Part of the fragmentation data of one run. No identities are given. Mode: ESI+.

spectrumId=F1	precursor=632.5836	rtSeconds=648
idx	mz	Abundance
1	102.0749	70
2	233.0738	393
3	283.2644	1000
4	284.2673	149
5	309.2816	74
6	319.1905	78
7	402.0147	70
8	434.3549	87
9	615.5616	96
10	629.2982	106
11	629.3986	132
12	629.4488	646
13	630.4536	265
14	632.5839	250

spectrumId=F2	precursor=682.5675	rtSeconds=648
idx	mz	Abundance
1	264.2728	22
2	300.2926	21
3	337.1085	99
4	338.1089	42
5	365.1389	305
6	366.1434	72
7	617.4497	31
8	679.4281	23
9	679.4903	23
10	679.5533	49
11	680.4724	84
12	680.7280	44
13	680.9716	48
14	682.5718	1000

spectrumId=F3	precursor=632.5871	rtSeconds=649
idx	mz	Abundance
1	149.1362	72
2	150.1386	65
3	227.8636	65
4	233.0752	295
5	283.2661	1000
6	284.2633	158
7	319.1902	80
8	629.1455	80
9	629.4485	118
10	629.4929	106
11	629.5297	94
12	629.5913	90
13	630.4447	213
14	632.5847	383

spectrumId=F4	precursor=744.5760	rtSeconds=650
idx	mz	Abundance
1	87.0459	209
2	309.2782	273
3	401.2332	296
4	676.5928	1000
5	677.5881	571
6	701.4774	167
7	725.8325	155
8	726.1667	182
9	740.5999	269
10	741.4927	239
11	741.5621	246
12	742.4939	202
13	742.5434	177
14	742.5923	234

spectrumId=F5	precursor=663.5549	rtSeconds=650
idx	mz	Abundance
1	87.0441	26
2	267.1247	14
3	277.1723	16
4	311.2816	14
5	327.1847	18
6	376.9216	16
7	515.3200	14
8	589.3855	15
9	660.4818	15
10	661.4494	81
11	661.5063	17
12	661.7832	48
13	661.9508	19
14	663.5548	1000

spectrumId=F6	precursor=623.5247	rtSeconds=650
idx	mz	Abundance
1	210.1085	65
2	226.9460	38
3	280.2868	55
4	286.9729	41
5	365.1397	41
6	369.2112	44
7	388.3481	48
8	575.9241	44
9	584.9586	46
10	620.3679	280
11	620.5154	167
12	621.4248	86
13	621.5352	115
14	623.5245	1000

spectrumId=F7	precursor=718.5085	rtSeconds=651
idx	mz	Abundance
1	81.0313	230
2	87.0449	225
3	99.0763	124
4	117.0920	319
5	175.1324	155
6	244.1638	152
7	267.1775	145
8	273.1871	136
9	283.2626	1000
10	467.3105	130
11	496.3331	173
12	505.3279	143
13	715.5483	292
14	716.5588	200

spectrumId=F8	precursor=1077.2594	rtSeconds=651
idx	mz	Abundance
1	81.0311	47
2	87.0418	41
3	233.1761	32
4	679.4686	32
5	796.5544	30
6	1053.2494	28
7	1073.2330	47
8	1073.7522	42
9	1074.2850	59
10	1074.7792	118
11	1075.2603	33
12	1075.4551	30
13	1075.7352	299
14	1077.2498	1000

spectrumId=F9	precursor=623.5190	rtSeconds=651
idx	mz	Abundance
1	87.0448	68
2	210.1086	73
3	226.9473	59
4	229.1546	64
5	248.2198	68
6	266.2992	54
7	620.3608	283
8	620.4517	132
9	620.5092	59
10	621.3548	161
11	621.4148	173
12	621.5063	188
13	621.5423	232
14	623.5230	1000

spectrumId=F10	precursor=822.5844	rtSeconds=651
idx	mz	Abundance
1	87.0433	320
2	117.0905	470
3	244.1770	228
4	778.5427	228
5	818.5792	260
6	818.9017	205
7	819.0364	219
8	819.6030	484
9	819.6616	246
10	819.9012	475
11	820.2384	557
12	820.4576	269
13	820.5790	1000
14	820.9069	676

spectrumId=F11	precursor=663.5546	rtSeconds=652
idx	mz	Abundance
1	81.0298	19
2	193.1255	13
3	311.2905	48
4	384.4079	12
5	475.2915	14
6	536.3082	13
7	552.3300	14
8	644.2640	12
9	660.4703	21
10	660.5337	29
11	661.4555	92
12	661.5325	29
13	661.7963	102
14	663.5524	1000

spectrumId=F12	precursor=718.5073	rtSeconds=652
idx	mz	Abundance
1	81.0306	109
2	99.0818	112
3	117.0902	220
4	175.1319	252
5	215.1494	192
6	233.1721	176
7	247.8278	112
8	283.2643	1000
9	284.2652	174
10	325.2207	128
11	389.2446	118
12	438.2834	148
13	525.8566	99
14	715.5609	155

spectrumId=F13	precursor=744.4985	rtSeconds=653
idx	mz	Abundance
1	87.0459	169
2	309.2730	294
3	316.2054	164
4	456.3140	164
5	725.5004	451
6	725.8324	444
7	726.1682	201
8	740.8374	159
9	741.5580	429
10	741.6075	341
11	742.5176	365
12	742.5721	294
13	742.8463	586
14	744.4968	1000

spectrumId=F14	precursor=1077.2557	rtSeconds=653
idx	mz	Abundance
1	87.0428	43
2	99.0781	32
3	157.1000	35
4	661.4388	30
5	854.5817	35
6	1073.2537	44
7	1074.2793	85
8	1074.6295	36
9	1074.7717	106
10	1075.2666	30
11	1075.5096	30
12	1075.6378	38
13	1075.7251	236
14	1077.2490	1000

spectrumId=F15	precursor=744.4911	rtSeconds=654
idx	mz	Abundance
1	87.0441	113
2	309.2737	206
3	676.5840	96
4	725.4938	109
5	725.8311	234
6	726.1623	85
7	740.6140	157
8	741.5593	165
9	741.5994	160
10	742.5110	388
11	742.5892	83
12	742.6318	98
13	742.8509	208
14	744.4983	1000

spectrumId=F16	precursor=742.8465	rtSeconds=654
idx	mz	Abundance
1	117.0903	141
2	258.1592	123
3	333.2362	99
4	401.2065	123
5	509.3218	148
6	676.5901	312
7	705.0677	105
8	725.4868	96
9	725.8370	132
10	739.6066	1000
11	739.7053	96
12	740.5377	112
13	740.6026	502
14	742.8428	312

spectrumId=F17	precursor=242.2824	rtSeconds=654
idx	mz	Abundance
1	85.1011	108
2	106.9511	28
3	155.9680	32
4	172.9795	28
5	228.8964	18
6	236.0060	26
7	242.2843	1000

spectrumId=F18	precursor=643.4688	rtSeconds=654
idx	mz	Abundance
1	90.9771	154
2	105.0693	170
3	233.0762	556
4	337.1036	154
5	466.2734	144
6	639.5510	268
7	640.4098	1000
8	640.5454	356
9	640.9071	222
10	641.4230	529
11	641.4655	333
12	641.5210	281
13	641.9384	261
14	643.4705	935

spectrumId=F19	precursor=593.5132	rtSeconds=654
idx	mz	Abundance
1	281.1425	12
2	309.3287	42
3	310.3106	244
4	311.3175	44
5	312.3225	16
6	327.3106	18
7	327.3392	69
8	328.3469	34
9	590.0604	20
10	590.5033	14
11	590.7521	10
12	591.3440	14
13	591.4989	37
14	593.5125	1000

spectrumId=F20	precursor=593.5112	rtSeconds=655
idx	mz	Abundance
1	299.7279	11
2	309.3293	23
3	310.3117	154
4	311.3138	37
5	312.3136	18
6	327.3405	40
7	328.3169	9
8	328.3421	9
9	403.9638	10
10	525.2943	12
11	590.0638	11
12	591.5029	37
13	591.5584	14
14	593.5120	1000

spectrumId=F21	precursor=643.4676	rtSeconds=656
idx	mz	Abundance
1	117.0911	108
2	205.2095	97
3	233.0785	647
4	264.2713	128
5	287.1718	88
6	333.2043	377
7	639.5426	88
8	640.4156	583
9	640.5460	178
10	640.9141	372
11	641.4177	302
12	641.5585	121
13	641.9363	148
14	643.4655	1000

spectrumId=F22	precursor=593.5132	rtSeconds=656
idx	mz	Abundance
1	262.2472	10
2	309.2993	11
3	309.3289	48
4	310.3087	118
5	311.3169	40
6	312.3210	10
7	327.3354	21
8	328.3467	13
9	337.1091	11
10	338.3365	10
11	590.3942	26
12	590.5676	11
13	591.4955	23
14	593.5155	1000

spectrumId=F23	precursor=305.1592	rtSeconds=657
idx	mz	Abundance
1	90.9768	44
2	113.0584	31
3	115.0665	47
4	198.0925	32
5	212.2367	67
6	238.9018	22
7	289.1440	36
8	289.2760	28
9	303.1025	31
10	305.1593	1000

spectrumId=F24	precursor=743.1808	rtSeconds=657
idx	mz	Abundance
1	87.0452	394
2	101.0981	182
3	117.0965	168
4	203.1279	402
5	258.1691	176
6	309.2916	176
7	316.2066	322
8	676.6221	234
9	725.5048	496
10	739.4989	179
11	739.6121	1000
12	740.6165	595
13	741.5524	589
14	743.1816	375

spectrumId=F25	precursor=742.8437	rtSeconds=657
idx	mz	Abundance
1	87.0431	578
2	203.1251	208
3	229.1443	445
4	261.1661	253
5	401.2295	461
6	510.8294	198
7	685.4601	224
8	725.4949	247
9	725.8365	257
10	739.6060	990
11	740.5237	276
12	740.5973	955
13	740.8349	205
14	742.8538	1000

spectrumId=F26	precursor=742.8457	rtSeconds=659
idx	mz	Abundance
1	87.0438	378
2	200.1206	142
3	203.1320	187
4	255.1575	112
5	258.1637	112
6	316.2151	153
7	316.7099	105
8	401.2293	153
9	725.8324	110
10	739.4859	131
11	739.6048	1000
12	740.6235	286
13	741.1987	129
14	742.8491	690

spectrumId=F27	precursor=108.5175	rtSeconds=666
idx	mz	Abundance
1	77.0023	58
2	77.9847	64
3	78.0019	100
4	86.0068	259
5	87.0044	1000
6	90.9457	73
7	95.0118	367
8	96.0113	442
9	97.0093	66
10	99.9492	91
11	105.0166	39

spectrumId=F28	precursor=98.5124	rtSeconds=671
idx	mz	Abundance
1	74.9400	24
2	78.0005	37
3	87.0046	1000
4	88.0038	105
5	90.9463	145
6	95.0091	53
7	96.0101	587
8	97.0099	194

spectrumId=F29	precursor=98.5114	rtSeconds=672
idx	mz	Abundance
1	78.0027	44
2	78.9961	27
3	83.0015	43
4	87.0046	941
5	88.0054	53
6	96.0093	1000
7	96.9924	21
8	97.0098	121

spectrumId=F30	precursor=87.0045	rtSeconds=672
idx	mz	Abundance
1	85.0095	97
2	87.0038	1000

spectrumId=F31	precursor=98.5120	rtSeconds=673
idx	mz	Abundance
1	77.9947	60
2	79.9968	40
3	87.0042	1000
4	90.9482	127
5	95.0094	22
6	96.0092	873
7	97.0108	148

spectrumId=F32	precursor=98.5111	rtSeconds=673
idx	mz	Abundance
1	74.9523	23
2	78.0010	28
3	80.9726	40
4	82.9964	41
5	87.0041	1000
6	88.0046	69
7	90.9479	185
8	96.0097	657
9	97.0088	146

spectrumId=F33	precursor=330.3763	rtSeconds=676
idx	mz	Abundance
1	105.0321	224
2	149.0591	1000
3	188.9300	151
4	226.8950	98
5	250.8818	152
6	253.8855	62
7	257.8485	70
8	266.8908	77
9	268.8895	312
10	278.8752	62
11	282.8810	175
12	286.9051	134
13	288.9361	75
14	305.8844	87

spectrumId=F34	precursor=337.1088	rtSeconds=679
idx	mz	Abundance
1	98.9845	60
2	242.8661	34
3	250.8798	40
4	265.8808	19
5	288.8809	20
6	293.9114	24
7	303.8840	30
8	306.8383	21
9	312.8360	69
10	314.8721	21
11	330.7963	40
12	330.8466	240
13	331.8508	27
14	337.1043	1000

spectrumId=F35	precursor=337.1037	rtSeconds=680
idx	mz	Abundance
1	98.9849	55
2	105.0314	22
3	242.8616	39
4	250.8816	31
5	268.8907	18
6	272.8930	19
7	292.8556	17
8	294.8168	18
9	312.8355	66
10	313.8297	18
11	314.8717	32
12	321.0755	22
13	330.8482	171
14	337.1054	1000

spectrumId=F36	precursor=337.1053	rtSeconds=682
idx	mz	Abundance
1	98.9842	57
2	105.0045	11
3	116.9931	11
4	232.8739	30
5	250.8808	17
6	268.8929	19
7	273.8852	11
8	312.8477	29
9	313.3635	12
10	321.3423	11
11	324.9101	16
12	330.8019	13
13	330.8446	123
14	337.1050	1000

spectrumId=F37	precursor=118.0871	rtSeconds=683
idx	mz	Abundance
1	76.9318	58
2	85.9463	35
3	93.0179	50
4	94.9434	41
5	113.0353	33
6	118.0854	1000

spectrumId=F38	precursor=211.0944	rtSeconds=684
idx	mz	Abundance
1	105.0213	104
2	105.0341	228
3	149.0594	1000
4	150.0683	111
5	170.9142	214
6	175.1525	71
7	184.9238	74
8	185.9471	69
9	186.9653	76
10	188.9264	293
11	191.1458	81
12	195.1129	69
13	197.0221	90
14	211.0949	71

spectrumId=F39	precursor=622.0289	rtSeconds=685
idx	mz	Abundance
1	210.9695	84
2	246.9270	91
3	291.9412	117
4	298.8176	91
5	459.1255	101
6	472.4058	117
7	476.0009	88
8	476.1567	88
9	533.1769	91
10	543.6635	107
11	585.2306	104
12	594.2678	140
13	611.3090	91
14	622.0260	1000

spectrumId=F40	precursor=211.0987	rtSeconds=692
idx	mz	Abundance
1	105.0318	192
2	105.0720	53
3	119.0886	48
4	122.8438	72
5	149.0600	1000
6	150.0663	168
7	170.9148	143
8	175.9187	76
9	180.9072	50
10	181.9543	65
11	186.9669	57
12	189.0309	70
13	193.9334	76
14	205.9543	61

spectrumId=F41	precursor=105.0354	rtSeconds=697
idx	mz	Abundance
1	77.0380	79
2	90.0218	138
3	95.0452	181
4	105.0343	1000

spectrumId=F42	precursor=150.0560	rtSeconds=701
idx	mz	Abundance
1	88.0148	64
2	95.0448	158
3	105.0335	1000
4	126.9725	70
5	129.9678	86
6	139.0620	78
7	144.9817	88
8	146.9742	70

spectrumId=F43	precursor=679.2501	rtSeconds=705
idx	mz	Abundance
1	163.0658	114
2	337.1059	570
3	338.1100	184
4	348.8294	92
5	365.1350	1000
6	366.1412	199
7	367.1495	158
8	394.9478	85
9	500.9120	82
10	542.9325	111
11	546.1116	130
12	550.9201	85
13	580.7480	98
14	606.4088	101

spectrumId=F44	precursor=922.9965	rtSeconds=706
idx	mz	Abundance
1	232.9208	87
2	245.9350	90
3	247.9311	237
4	250.9112	85
5	321.9292	241
6	453.9480	146
7	545.9563	93
8	565.9630	267
9	657.9653	160
10	677.9771	643
11	678.9704	119
12	769.9846	81
13	789.9904	1000
14	790.9968	227

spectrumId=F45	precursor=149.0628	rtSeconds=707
idx	mz	Abundance
1	77.0364	14
2	105.0028	7
3	105.0336	164
4	106.8566	7
5	113.9669	9
6	121.9656	22
7	122.0219	12
8	130.0098	7
9	131.0117	7
10	134.9963	8
11	145.0463	7
12	149.0599	1000

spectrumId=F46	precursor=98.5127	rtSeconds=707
idx	mz	Abundance
1	80.9710	120
2	87.0041	1000

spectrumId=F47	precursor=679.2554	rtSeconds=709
idx	mz	Abundance
1	337.0313	52
2	337.0573	68
3	337.1048	403
4	343.1564	61
5	365.1354	1000
6	366.1357	129
7	400.0775	54
8	427.7994	54
9	562.1957	54
10	575.9208	63
11	604.0895	112
12	617.9863	75
13	632.1349	66
14	677.0051	80

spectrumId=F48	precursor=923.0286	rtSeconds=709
idx	mz	Abundance
1	247.9339	302
2	319.9350	152
3	321.9272	324
4	339.9431	105
5	433.9440	215
6	451.9585	105
7	453.9479	197
8	545.9535	179
9	565.9602	365
10	677.9746	686
11	678.9691	106
12	789.9885	1000
13	790.9860	166
14	807.9999	109

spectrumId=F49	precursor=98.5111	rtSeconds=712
idx	mz	Abundance
1	87.0042	1000
2	96.0087	93

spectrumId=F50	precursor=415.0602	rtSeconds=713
idx	mz	Abundance
1	149.0631	1000
2	150.0369	104
3	150.0669	128
4	163.0821	93
5	267.0131	73
6	283.0207	211
7	288.9265	80
8	314.8823	104
9	337.0997	131
10	366.1497	100
11	376.8346	90
12	394.3525	104
13	408.8398	86
14	413.0751	93

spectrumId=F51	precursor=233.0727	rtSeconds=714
idx	mz	Abundance
1	97.1029	212
2	105.0343	661
3	149.0573	229
4	156.0596	330
5	167.9565	229
6	168.9256	237
7	193.0503	220
8	209.0641	424
9	211.9374	1000
10	217.9548	254
11	218.9087	280
12	221.0760	297
13	228.9524	271
14	229.9479	229

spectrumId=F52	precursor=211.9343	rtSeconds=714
idx	mz	Abundance
1	85.0643	46
2	105.0334	520
3	106.0393	49
4	135.1225	62
5	141.0550	55
6	149.0598	1000
7	150.0555	49
8	179.9238	166
9	184.9222	49
10	188.9267	93
11	189.9434	75
12	193.9293	100
13	196.1229	58
14	203.9373	51

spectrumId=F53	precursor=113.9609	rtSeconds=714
idx	mz	Abundance
1	90.9472	535
2	100.9404	31
3	108.9586	125
4	113.9633	1000

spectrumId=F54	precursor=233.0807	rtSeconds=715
idx	mz	Abundance
1	105.0310	107
2	127.0296	41
3	137.9632	29
4	149.0592	34
5	154.9430	37
6	157.9897	36
7	160.9910	29
8	197.0108	70
9	210.9581	37
10	217.1074	68
11	217.9336	31
12	218.0723	48
13	220.1781	30
14	233.0789	1000

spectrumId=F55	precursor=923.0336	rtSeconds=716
idx	mz	Abundance
1	229.9258	109
2	247.9323	335
3	299.9264	110
4	319.9343	118
5	321.9320	196
6	451.9578	99
7	453.9496	170
8	545.9532	139
9	565.9642	292
10	657.9688	147
11	675.9723	94
12	677.9712	503
13	789.9921	1000
14	790.9830	100

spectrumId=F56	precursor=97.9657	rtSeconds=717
idx	mz	Abundance
1	86.0074	252
2	87.0044	1000
3	95.9879	119
4	96.0082	911

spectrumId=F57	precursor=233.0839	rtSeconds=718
idx	mz	Abundance
1	101.0580	302
2	105.0333	1000
3	125.0121	179
4	153.9201	368
5	163.0282	208
6	176.0246	245
7	195.9381	151
8	206.9387	217
9	209.0652	453
10	209.9336	245
11	211.9128	274
12	211.9357	226
13	218.0658	538
14	229.9459	340

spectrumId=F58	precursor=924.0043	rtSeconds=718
idx	mz	Abundance
1	247.9319	20
2	321.9301	31
3	565.9581	40
4	677.9760	83
5	678.9822	22
6	789.9861	113
7	922.0091	1000
8	924.0118	24

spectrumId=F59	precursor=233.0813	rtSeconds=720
idx	mz	Abundance
1	77.0589	42
2	105.0345	96
3	150.9848	29
4	155.9757	32
5	178.9906	33
6	180.9108	38
7	188.9261	33
8	191.9227	41
9	201.9249	43
10	205.0111	52
11	209.0562	41
12	215.0258	111
13	218.0695	46
14	233.0786	1000

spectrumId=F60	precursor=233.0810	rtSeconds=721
idx	mz	Abundance
1	105.0317	121
2	133.9703	67
3	153.9596	62
4	153.9825	65
5	180.9722	65
6	192.9242	57
7	201.9269	88
8	209.0688	209
9	209.9477	65
10	210.9296	57
11	211.1175	78
12	211.9394	119
13	215.0219	142
14	233.0798	1000

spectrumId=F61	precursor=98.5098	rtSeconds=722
idx	mz	Abundance
1	77.9983	185
2	87.0042	1000
3	90.9477	146
4	96.0082	634

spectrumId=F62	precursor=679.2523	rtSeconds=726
idx	mz	Abundance
1	150.0657	40
2	163.0694	40
3	269.2108	43
4	297.0390	53
5	337.1081	247
6	338.1099	51
7	365.1391	1000
8	366.1387	287
9	487.9315	47
10	492.7136	42
11	534.6455	40
12	571.2891	55
13	588.7162	53
14	646.5241	40

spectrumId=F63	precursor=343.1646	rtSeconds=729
idx	mz	Abundance
1	105.0339	204
2	106.0359	65
3	117.1059	27
4	149.0679	21
5	162.0898	46
6	163.0750	1000
7	164.0772	207
8	220.9917	26
9	259.8696	22
10	283.0131	40
11	286.9306	28
12	287.8690	34
13	296.8560	31
14	310.9860	31

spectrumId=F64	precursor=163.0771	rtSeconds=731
idx	mz	Abundance
1	91.0532	53
2	100.9975	173
3	105.0340	360
4	106.0389	80
5	116.9704	100
6	117.9768	63
7	139.9798	137
8	144.9877	73
9	163.0754	1000

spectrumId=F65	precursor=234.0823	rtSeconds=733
idx	mz	Abundance
1	106.0379	273
2	139.9780	190
3	148.9530	231
4	161.0108	182
5	170.9174	182
6	188.9279	314
7	191.9301	240
8	193.9236	207
9	206.9366	364
10	207.0528	298
11	209.9478	190
12	211.9393	1000
13	226.9596	298
14	229.9484	355

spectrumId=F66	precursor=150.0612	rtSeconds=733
idx	mz	Abundance
1	77.0393	62
2	105.0334	1000
3	106.0360	158
4	110.0048	59
5	126.9708	139
6	132.0021	68
7	135.0508	102
8	150.0617	700

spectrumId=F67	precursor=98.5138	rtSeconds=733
idx	mz	Abundance
1	86.9859	163
2	87.0040	1000
3	90.9350	248
4	96.0092	360

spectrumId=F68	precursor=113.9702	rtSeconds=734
idx	mz	Abundance
1	90.9477	1000
2	91.9482	64
3	100.9393	172
4	108.9529	117
5	112.0744	58

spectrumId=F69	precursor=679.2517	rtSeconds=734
idx	mz	Abundance
1	149.0663	160
2	277.8000	60
3	337.1107	344
4	338.1062	124
5	342.8418	49
6	365.0709	75
7	365.1346	1000
8	366.1350	226
9	388.8337	60
10	414.3885	53
11	494.0614	62
12	552.8640	60
13	568.6864	49
14	586.0342	51

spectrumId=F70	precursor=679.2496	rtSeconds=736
idx	mz	Abundance
1	283.0254	80
2	303.8894	83
3	337.1036	864
4	338.1082	176
5	339.1264	99
6	365.1344	1000
7	366.1426	290
8	375.2554	93
9	449.2821	77
10	521.7285	99
11	521.9769	86
12	523.9545	80
13	553.8680	83
14	639.4024	71

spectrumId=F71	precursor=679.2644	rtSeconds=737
idx	mz	Abundance
1	285.0067	56
2	317.9342	58
3	319.1132	46
4	322.8178	64
5	337.0727	108
6	337.1042	532
7	338.1053	193
8	365.1355	1000
9	366.1386	229
10	412.1627	56
11	463.8110	58
12	571.0130	48
13	616.6196	48
14	628.6226	52

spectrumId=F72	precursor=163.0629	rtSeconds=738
idx	mz	Abundance
1	85.0280	86
2	91.0578	117
3	104.9929	90
4	105.0331	1000
5	106.0479	66
6	117.9802	176
7	118.9424	62
8	133.9730	86
9	134.9814	125
10	139.9817	141
11	143.9642	156
12	152.0592	109
13	158.0370	94
14	159.9697	70

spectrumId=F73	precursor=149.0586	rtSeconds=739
idx	mz	Abundance
1	88.9510	16
2	95.0474	36
3	105.0331	355
4	122.0206	41
5	126.9719	18
6	130.9628	13
7	140.9502	25
8	149.0592	1000

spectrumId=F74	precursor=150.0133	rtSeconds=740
idx	mz	Abundance
1	77.0390	188
2	93.0734	115
3	105.0340	1000
4	106.0362	63
5	122.0164	73
6	126.9959	115
7	131.9278	73
8	132.0011	122
9	140.9522	69
10	150.0109	102

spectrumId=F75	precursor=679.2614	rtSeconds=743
idx	mz	Abundance
1	149.0570	47
2	335.1672	47
3	337.1060	511
4	338.1113	90
5	365.1324	1000
6	366.1352	100
7	367.1405	161
8	423.3278	57
9	424.9306	47
10	478.9520	57
11	511.0468	67
12	511.8405	50
13	547.6888	52
14	627.2111	59

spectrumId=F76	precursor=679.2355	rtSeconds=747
idx	mz	Abundance
1	105.0376	40
2	149.0683	45
3	257.8820	43
4	337.1031	611
5	338.1064	141
6	365.1352	1000
7	366.1406	219
8	473.0144	56
9	486.7147	39
10	542.9341	48
11	566.9807	51
12	619.1589	48
13	623.2084	50
14	633.1863	50

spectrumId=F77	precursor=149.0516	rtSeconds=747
idx	mz	Abundance
1	105.0332	1000
2	106.0369	44
3	118.0204	64
4	118.0454	50
5	122.0213	38
6	134.9414	54

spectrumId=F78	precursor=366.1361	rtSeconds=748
idx	mz	Abundance
1	85.0277	763
2	130.1592	1000
3	186.9374	789
4	196.1280	605
5	259.8992	868
6	280.0759	658
7	298.9170	605
8	308.7166	658
9	308.8707	894
10	326.0144	579
11	329.8639	1000
12	334.3864	658
13	341.9163	605
14	353.8510	842

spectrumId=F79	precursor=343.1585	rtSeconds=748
idx	mz	Abundance
1	105.0329	300
2	106.0375	62
3	148.9913	24
4	149.0571	42
5	163.0747	1000
6	164.0583	28
7	164.0789	103
8	177.0942	35
9	272.8986	28
10	286.8659	28
11	297.0999	25
12	303.8812	31
13	309.0286	27
14	315.9395	24

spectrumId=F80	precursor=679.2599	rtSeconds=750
idx	mz	Abundance
1	337.1065	475
2	364.0943	58
3	364.3181	84
4	365.1348	1000
5	366.1439	234
6	367.1451	155
7	438.9465	71
8	452.6676	60
9	489.5781	97
10	542.8265	81
11	563.4385	102
12	579.1486	63
13	582.9064	71
14	603.5339	55

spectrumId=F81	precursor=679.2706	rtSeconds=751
idx	mz	Abundance
1	220.9335	64
2	254.3113	68
3	336.6554	53
4	337.1053	483
5	338.1075	126
6	365.1395	1000
7	366.1393	201
8	367.1545	51
9	430.8743	46
10	443.0734	51
11	452.0614	44
12	485.0538	51
13	508.7249	51
14	605.3871	44

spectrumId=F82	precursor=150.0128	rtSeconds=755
idx	mz	Abundance
1	77.0401	96
2	104.9847	72
3	105.0340	1000
4	106.0347	363
5	122.0180	82
6	132.0040	86
7	140.9530	65

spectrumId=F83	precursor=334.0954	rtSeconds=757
idx	mz	Abundance
1	105.0332	46
2	120.9836	21
3	149.0592	1000
4	150.0622	107
5	285.0685	29
6	330.8464	45
7	334.0971	73

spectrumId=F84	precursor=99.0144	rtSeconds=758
idx	mz	Abundance
1	87.0056	1000
2	96.0087	564

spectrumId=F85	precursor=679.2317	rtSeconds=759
idx	mz	Abundance
1	281.1263	88
2	337.0650	86
3	337.1060	605
4	338.1052	102
5	365.1402	1000
6	366.1447	283
7	374.9106	62
8	466.3465	62
9	497.0225	58
10	508.8147	64
11	527.9838	64
12	540.9108	58
13	569.8420	58
14	645.6633	94

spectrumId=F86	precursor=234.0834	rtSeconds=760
idx	mz	Abundance
1	102.9429	390
2	105.0346	984
3	164.9795	297
4	197.0072	484
5	204.9477	531
6	206.9356	344
7	211.9406	1000
8	227.9725	312
9	230.9083	328

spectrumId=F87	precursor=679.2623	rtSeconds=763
idx	mz	Abundance
1	149.0573	55
2	246.0359	105
3	337.1028	699
4	338.1060	86
5	365.1343	1000
6	366.1377	497
7	453.7318	57
8	486.2067	64
9	500.3106	51
10	542.4335	66
11	574.8113	64
12	591.7664	51
13	637.5524	64
14	651.5109	55

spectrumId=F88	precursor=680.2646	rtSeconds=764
idx	mz	Abundance
1	268.9099	43
2	300.8876	39
3	337.1088	449
4	338.1123	154
5	365.0477	42
6	365.1353	1000
7	366.1287	100
8	367.1409	62
9	539.2491	35
10	560.3281	40
11	579.9268	42
12	621.9358	39
13	634.1642	35
14	665.6542	39

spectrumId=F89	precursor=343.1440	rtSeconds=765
idx	mz	Abundance
1	89.9270	30
2	105.0339	206
3	119.0470	34
4	149.0638	56
5	154.9411	24
6	163.0762	1000
7	164.0784	108
8	257.0190	26
9	271.0582	35
10	275.0344	34
11	285.0257	53
12	301.9872	37
13	307.9722	25
14	317.9686	25

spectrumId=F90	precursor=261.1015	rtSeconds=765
idx	mz	Abundance
1	105.0332	575
2	154.9408	525
3	172.9780	450
4	197.9236	450
5	207.1359	450
6	236.9459	675
7	238.9582	650
8	244.9438	575
9	252.9292	1000
10	257.9447	700
11	258.9120	775

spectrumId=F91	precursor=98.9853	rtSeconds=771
idx	mz	Abundance
1	80.9738	47
2	86.9992	136
3	96.0099	72
4	98.9843	1000

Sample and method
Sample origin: Homo sapiens
Instrument: maXis
Sample: material: feces
Data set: Danone fermentation study
Repository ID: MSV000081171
